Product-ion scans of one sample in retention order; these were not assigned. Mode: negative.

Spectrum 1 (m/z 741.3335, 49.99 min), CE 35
mz,intensity
241.178,7
385.231,7
499.339,12
517.248,100
696.590,9
697.565,5
710.626,8
722.607,9
723.435,39

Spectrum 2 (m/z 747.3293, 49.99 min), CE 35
mz,intensity
225.206,30
243.181,66
300.206,7
334.215,14
340.212,15
352.196,7
354.233,7
384.199,27
418.245,8
425.436,10
429.430,23
445.333,7
469.324,100
470.262,8
520.434,32
574.337,35
591.322,87
592.318,8
598.295,7
618.362,92
619.331,14
690.315,42
699.446,18
702.837,12
703.442,26
712.316,12
716.395,8
729.498,8

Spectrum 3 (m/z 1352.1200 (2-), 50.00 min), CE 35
mz,intensity
541.518,8
673.461,6
719.701,6
791.227,5
809.507,6
817.551,11
835.526,24
877.514,41
881.572,8
907.509,6
923.526,5
925.608,6
949.507,5
967.480,14
991.427,29
1009.605,32
1025.442,20
1027.663,10
1043.545,36
1171.588,6
1187.613,65
1189.577,28
1205.539,100
1247.474,23
1289.633,5
1291.504,24
1309.536,63
1333.469,41

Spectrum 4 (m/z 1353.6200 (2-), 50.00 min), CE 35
mz,intensity
674.511,14
818.553,11
835.467,10
836.604,12
877.588,33
878.501,35
882.456,11
968.565,21
991.260,11
992.449,39
1009.673,19
1010.469,33
1026.637,19
1044.494,31
1188.550,55
1189.672,28
1190.590,38
1205.703,30
1206.577,100
1207.601,46
1248.585,29
1249.476,15
1292.549,28
1309.753,21
1310.686,79
1311.719,30
1334.464,66
1335.479,14

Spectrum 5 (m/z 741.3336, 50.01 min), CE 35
mz,intensity
241.149,13
385.191,7
499.382,14
517.245,100
696.527,6
710.524,5
711.554,4
722.393,9
723.352,38

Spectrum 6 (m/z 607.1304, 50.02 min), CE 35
mz,intensity
192.989,6
197.023,12
260.981,11
265.192,5
309.183,4
349.145,6
408.830,8
413.021,30
430.796,7
490.918,5
491.559,13
507.387,7
530.389,6
545.298,6
547.043,42
561.345,5
562.359,43
563.494,25
570.846,11
571.470,20
572.271,5
574.363,23
575.291,5
576.325,13
577.566,14
585.157,5
588.361,100
589.383,38

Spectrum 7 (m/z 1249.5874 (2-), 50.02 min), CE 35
mz,intensity
1105.625,12
1106.538,5
1147.500,100
1148.507,9
1351.544,87
1352.664,14
1393.414,8

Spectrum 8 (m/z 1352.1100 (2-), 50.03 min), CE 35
mz,intensity
673.533,10
749.389,8
791.295,9
809.502,5
817.275,11
835.522,29
877.470,41
881.610,8
923.337,5
925.355,5
949.459,5
967.472,19
991.308,32
1009.492,42
1025.484,28
1027.495,7
1043.580,25
1187.491,40
1189.568,25
1190.497,6
1205.523,100
1223.560,9
1229.500,5
1247.609,21
1291.599,27
1309.552,53
1333.443,47
1929.261,9

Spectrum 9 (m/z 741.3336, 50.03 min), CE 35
mz,intensity
241.087,13
385.183,9
499.265,17
500.286,8
517.288,100
518.375,59
697.421,8
723.404,32
724.468,28

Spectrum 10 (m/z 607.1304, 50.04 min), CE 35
mz,intensity
193.161,4
196.910,7
258.075,4
261.093,18
265.175,9
309.100,10
365.220,4
408.928,9
413.076,20
474.254,6
491.339,20
492.451,5
506.360,4
507.463,11
546.998,35
558.438,7
560.396,5
561.294,4
562.391,56
563.387,34
571.435,48
572.456,5
574.371,17
576.349,7
577.533,10
588.350,100
589.422,55
597.751,11

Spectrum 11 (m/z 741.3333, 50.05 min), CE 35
mz,intensity
241.146,14
385.289,6
499.216,10
500.333,6
517.276,100
518.285,47
697.540,5
723.344,30
724.389,30

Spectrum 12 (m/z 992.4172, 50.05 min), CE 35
mz,intensity
740.412,19
784.379,10
948.396,100

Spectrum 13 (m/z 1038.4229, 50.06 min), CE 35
mz,intensity
725.490,5
795.877,5
843.398,4
921.902,5
923.050,7
923.708,5
957.152,8
976.650,13
985.302,5
993.040,5
993.880,19
994.753,49
1002.515,5
1004.968,5
1006.761,11
1007.594,17
1008.268,21
1019.619,36
1020.506,100
1021.453,6

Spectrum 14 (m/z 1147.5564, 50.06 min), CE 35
mz,intensity
605.519,6
719.528,9
763.459,11
881.602,13
907.536,4
925.518,40
967.405,12
1043.659,14
1087.525,70
1105.535,100
1128.493,10
1129.406,6

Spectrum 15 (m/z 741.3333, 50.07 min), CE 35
mz,intensity
241.127,12
385.181,6
499.252,11
500.348,4
517.271,100
518.344,48
723.346,33
724.488,23

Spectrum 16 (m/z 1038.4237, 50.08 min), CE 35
mz,intensity
603.773,8
628.527,7
736.462,8
809.832,7
860.045,8
868.459,8
873.374,6
908.350,11
909.565,8
923.347,13
924.305,6
950.275,13
972.880,7
975.850,10
988.527,12
989.613,13
993.774,36
994.616,59
998.083,10
1002.587,6
1006.583,40
1007.473,28
1008.639,33
1015.967,36
1016.572,10
1019.789,73
1020.588,100
1022.590,10

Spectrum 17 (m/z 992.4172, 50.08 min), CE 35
mz,intensity
740.457,18
784.431,9
948.394,100

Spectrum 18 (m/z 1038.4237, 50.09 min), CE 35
mz,intensity
357.195,5
924.550,7
977.492,5
994.801,13
995.694,30
1007.705,5
1008.441,11
1009.545,11
1015.637,4
1017.619,8
1020.372,12
1021.359,100
1022.561,7

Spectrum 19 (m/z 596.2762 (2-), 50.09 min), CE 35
mz,intensity
543.380,54
552.431,66
573.228,100
577.500,5
578.338,6
1087.487,8
1147.571,60

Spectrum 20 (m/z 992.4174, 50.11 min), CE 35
mz,intensity
577.436,4
740.355,18
784.455,9
948.398,100

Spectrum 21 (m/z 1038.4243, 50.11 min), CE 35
mz,intensity
629.550,4
651.362,4
750.348,6
762.024,4
898.391,6
923.377,12
955.747,5
976.566,16
993.613,29
994.664,46
998.632,5
1002.521,6
1006.563,16
1007.575,17
1008.518,24
1014.531,10
1015.990,13
1016.649,7
1019.744,24
1020.492,100
1021.367,5

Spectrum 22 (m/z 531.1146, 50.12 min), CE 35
mz,intensity
269.057,100
431.147,58

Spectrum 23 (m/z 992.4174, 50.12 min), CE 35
mz,intensity
577.397,4
740.441,17
741.503,6
784.400,11
948.383,100
949.401,47

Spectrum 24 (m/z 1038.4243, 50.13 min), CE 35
mz,intensity
315.224,8
357.388,6
477.532,7
499.768,7
521.268,13
539.259,9
585.441,6
627.495,5
793.811,9
814.478,6
833.427,5
872.486,8
880.491,7
900.512,8
910.110,9
922.802,20
924.652,20
994.655,19
995.607,51
999.671,10
1003.543,7
1007.676,14
1008.489,29
1009.580,36
1015.646,5
1017.408,11
1020.641,62
1021.477,100

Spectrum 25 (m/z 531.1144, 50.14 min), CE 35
mz,intensity
269.081,100
431.107,61

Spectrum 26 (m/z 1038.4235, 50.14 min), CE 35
mz,intensity
357.090,5
521.417,4
539.352,6
602.336,5
725.595,4
757.600,5
780.755,4
828.729,5
890.443,6
910.545,8
923.452,5
924.524,8
975.855,8
976.637,7
977.586,4
985.723,11
994.767,32
995.796,27
1003.428,5
1007.994,19
1009.065,8
1009.773,18
1011.920,6
1017.293,13
1020.745,58
1021.543,100
1022.567,14
1023.419,7

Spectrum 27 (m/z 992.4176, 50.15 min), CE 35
mz,intensity
577.340,5
740.401,17
741.515,6
784.367,11
785.470,5
948.419,100
949.393,53

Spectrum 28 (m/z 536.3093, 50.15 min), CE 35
mz,intensity
208.093,5
209.077,4
226.115,8
282.288,10
323.253,7
326.240,100
361.303,8
405.349,46

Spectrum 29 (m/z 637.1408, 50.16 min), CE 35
mz,intensity
224.211,7
275.989,7
291.151,10
313.085,7
324.902,6
334.166,6
337.356,7
340.326,8
355.362,14
414.089,5
426.655,5
460.827,4
493.484,8
505.387,6
506.296,13
508.596,7
522.784,7
534.219,5
545.425,7
576.187,4
578.279,6
594.542,26
601.343,9
603.392,6
608.401,5
617.465,100
619.442,36
620.389,52

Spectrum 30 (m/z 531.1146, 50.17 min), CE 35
mz,intensity
269.062,100
431.151,62

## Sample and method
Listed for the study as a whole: food metagenome, blank sample
Acquired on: LTQ-FT (Thermo Fisher Scientific)
This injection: organism: food metagenome; food: Natto
Dataset: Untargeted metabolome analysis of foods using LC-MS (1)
